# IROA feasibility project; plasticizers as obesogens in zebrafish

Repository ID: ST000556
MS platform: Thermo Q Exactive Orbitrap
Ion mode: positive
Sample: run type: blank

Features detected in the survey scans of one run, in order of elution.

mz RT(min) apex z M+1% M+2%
81.520 15.70 3.9e4 - - -
387.130 15.70 2.2e4 - - -
926.272 15.70 3.8e4 - - -
788.619 15.70 2.0e4 - - -
88.076 15.71 1.2e5 1 8 -
924.270 15.71 5.0e4 - - -
90.507 15.71 2.7e4 - - -
71.085 15.71 2.6e4 - - -
102.535 15.71 2.6e4 - - -
165.926 15.71 2.0e4 - - -
101.097 15.71 1.7e4 - - -
177.114 15.72 4.4e4 - - -
102.068 15.72 1.9e4 - - -
84.058 15.72 5.2e4 - - -
87.055 15.72 5.1e4 - - -
433.981 15.72 3.4e4 - - -
429.260 15.72 2.4e4 - - -
90.526 15.73 1.1e5 - - -
247.205 15.73 1.9e4 - - -
411.211 15.73 3.6e4 - - -
389.266 15.74 4.2e4 - - -
83.040 15.74 4.2e4 - - -
90.506 15.74 3.7e4 - - -
116.053 15.74 2.9e4 - - -
208.890 15.74 1.9e4 - - -
397.332 15.74 1.7e4 - - -
97.076 15.74 7.3e4 - - -
84.057 15.74 6.8e4 - - -
235.205 15.74 6.8e4 - - -
85.101 15.74 3.9e4 - - -
241.891 15.74 3.5e4 - - -
135.066 15.74 3.2e4 - - -
111.055 15.74 2.4e4 - - -
352.339 15.74 2.2e4 - - -
721.580 15.74 2.0e4 - - -
782.562 15.74 1.8e4 - - -
94.065 15.75 4.8e4 - - -
242.679 15.75 3.6e4 - - -
115.086 15.75 3.3e4 - - -
129.066 15.75 2.7e4 - - -
83.080 15.75 4.3e4 - - -
394.204 15.75 2.5e4 - - -
199.180 15.75 2.3e4 - - -
313.273 15.75 1.7e4 - - -
89.507 15.75 3.2e4 - - -
786.595 15.75 2.7e4 - - -
79.385 15.75 1.6e4 - - -
325.309 15.76 4.2e4 - - -
211.205 15.76 4.1e4 - - -
113.071 15.76 3.4e4 - - -
794.597 15.76 3.0e4 - - -
219.175 15.77 8.5e4 - - -
243.266 15.77 9.9e4 - - -
71.083 15.77 3.7e4 - - -
304.298 15.77 8.9e4 - - -
84.058 15.77 7.3e4 - - -
85.101 15.77 7.0e4 - - -
83.040 15.77 4.6e4 - - -
241.925 15.78 3.0e4 - - -
196.152 15.78 2.8e4 - - -
243.382 15.79 5.7e4 - - -
788.618 15.79 3.6e4 - - -
393.199 15.79 7.8e4 - - -
434.473 15.79 4.3e4 - - -
243.192 15.79 4.2e4 - - -
242.649 15.79 2.5e4 - - -
191.128 15.80 3.0e4 - - -
157.122 15.80 2.5e4 - - -
255.230 15.80 2.0e4 - - -
102.535 15.80 3.7e4 - - -
242.672 15.80 3.0e4 - - -
721.580 15.80 2.7e4 - - -
170.096 15.80 2.6e4 - - -
79.388 15.80 2.4e4 - - -
241.890 15.81 5.8e4 - - -
81.520 15.81 4.6e4 - - -
434.000 15.81 2.9e4 - - -
789.617 15.81 2.0e4 - - -
71.061 15.81 6.8e4 - - -
356.350 15.81 6.0e4 - - -
270.278 15.81 3.8e4 - - -
102.055 15.81 3.0e4 - - -
786.585 15.81 2.1e4 - - -
109.101 15.82 5.5e4 - - -
647.544 15.82 3.7e4 - - -
113.071 15.82 3.6e4 - - -
123.079 15.82 2.3e4 - - -
427.243 15.82 1.2e5 1 27 -
331.284 15.82 8.8e4 1 28 -
91.504 15.82 2.0e4 - - -
405.262 15.83 1.3e5 1 27 -
646.538 15.83 6.3e4 - - -
83.081 15.83 4.7e4 - - -
128.115 15.83 2.5e4 - - -
795.607 15.83 2.1e4 - - -
83.085 15.83 1.9e4 - - -
313.272 15.83 5.5e4 - - -
90.507 15.83 3.7e4 - - -
769.592 15.83 2.8e4 - - -
459.301 15.83 2.7e4 - - -
185.153 15.83 2.2e4 - - -
116.070 15.83 2.4e4 - - -
269.249 15.83 2.2e4 - - -
476.328 15.84 2.1e4 - - -
79.018 15.84 1.7e4 - - -
243.188 15.84 4.2e4 - - -
242.683 15.84 2.3e4 - - -
259.205 15.84 1.8e4 - - -
211.170 15.85 1.7e4 - - -
83.041 15.85 4.3e4 - - -
90.507 15.85 3.3e4 - - -
253.290 15.85 2.1e4 - - -
519.136 15.85 1.9e4 - - -
199.205 15.85 1.7e4 - - -
84.058 15.85 7.3e4 - - -
85.101 15.85 4.2e4 - - -
111.055 15.86 2.3e4 - - -
101.045 15.86 1.7e4 - - -
102.535 15.86 2.6e4 - - -
686.203 15.86 1.7e4 - - -
927.259 15.86 1.6e4 - - -
113.071 15.87 4.9e4 - - -
126.103 15.87 2.7e4 - - -
123.079 15.87 3.4e4 - - -
397.331 15.87 2.7e4 - - -
90.507 15.88 2.9e4 - - -
243.382 15.88 2.5e4 - - -
163.097 15.88 1.6e4 - - -
81.520 15.88 3.5e4 - - -
187.126 15.88 6.6e4 1 9 -
111.522 15.88 4.2e4 - - -
85.101 15.88 3.6e4 - - -
112.519 15.88 1.9e4 - - -
89.008 15.88 1.8e4 - - -
780.552 15.88 1.7e4 - - -
808.577 15.88 1.7e4 - - -
998.291 15.88 1.6e4 - - -
786.585 15.89 1.9e4 - - -
88.076 15.89 1.3e5 - - -
109.522 15.89 1.1e5 - - -
685.199 15.89 1.9e4 - - -
434.460 15.90 3.7e4 - - -
83.056 15.90 3.5e4 - - -
85.101 15.90 3.2e4 - - -
241.890 15.91 2.1e4 - - -
289.215 15.91 2.0e4 - - -
447.345 15.91 1.7e4 - - -
101.044 15.91 1.8e4 - - -
113.071 15.92 4.4e4 - - -
760.572 15.92 2.2e4 - - -
81.520 15.92 3.6e4 - - -
90.507 15.92 3.2e4 - - -
123.080 15.92 2.3e4 - - -
786.595 15.92 2.0e4 - - -
782.562 15.92 1.8e4 - - -
102.535 15.93 2.5e4 - - -
113.017 15.93 2.6e4 - - -
101.097 15.93 1.8e4 - - -
399.214 15.94 2.1e4 - - -
372.102 15.95 2.4e4 - - -
81.521 15.95 3.1e4 - - -
377.231 15.95 2.5e4 - - -
85.076 15.96 1.3e5 - - -
111.522 15.96 2.6e4 - - -
384.325 15.97 1.6e4 2 56 -
299.256 15.98 1.9e4 - - -
84.058 15.98 4.7e4 - - -
102.535 15.99 2.2e4 - - -
81.521 15.99 3.6e4 - - -
786.585 15.99 1.9e4 - - -
111.522 16.00 3.0e4 - - -
102.535 16.00 2.5e4 - - -
97.076 16.02 7.6e4 - - -
98.071 16.02 3.4e4 - - -
157.122 16.02 1.9e4 - - -
241.215 16.02 1.7e4 - - -
88.076 16.03 1.2e5 - - -
83.056 16.03 2.8e4 - - -
346.296 16.03 2.0e4 - - -
90.526 16.04 8.3e4 - - -
360.310 16.04 1.9e4 - - -
259.189 16.04 4.0e4 1 24 -
81.520 16.04 3.4e4 - - -
139.111 16.04 2.3e4 - - -
88.076 16.05 1.1e5 - - -
242.388 16.06 2.2e4 - - -
438.233 16.06 1.9e4 - - -
239.236 16.07 3.5e4 - - -
185.153 16.07 2.0e4 - - -
85.076 16.07 1.2e5 - - -
102.535 16.07 2.2e4 - - -
90.507 16.08 2.6e4 - - -
255.231 16.08 8.2e4 1 18 -
237.221 16.08 1.9e4 - - -
156.600 16.09 1.7e4 - - -
83.041 16.09 3.1e4 - - -
101.044 16.09 1.7e4 - - -
88.076 16.09 1.2e5 - - -
429.261 16.09 4.6e4 1 20 -
71.085 16.09 1.9e4 - - -
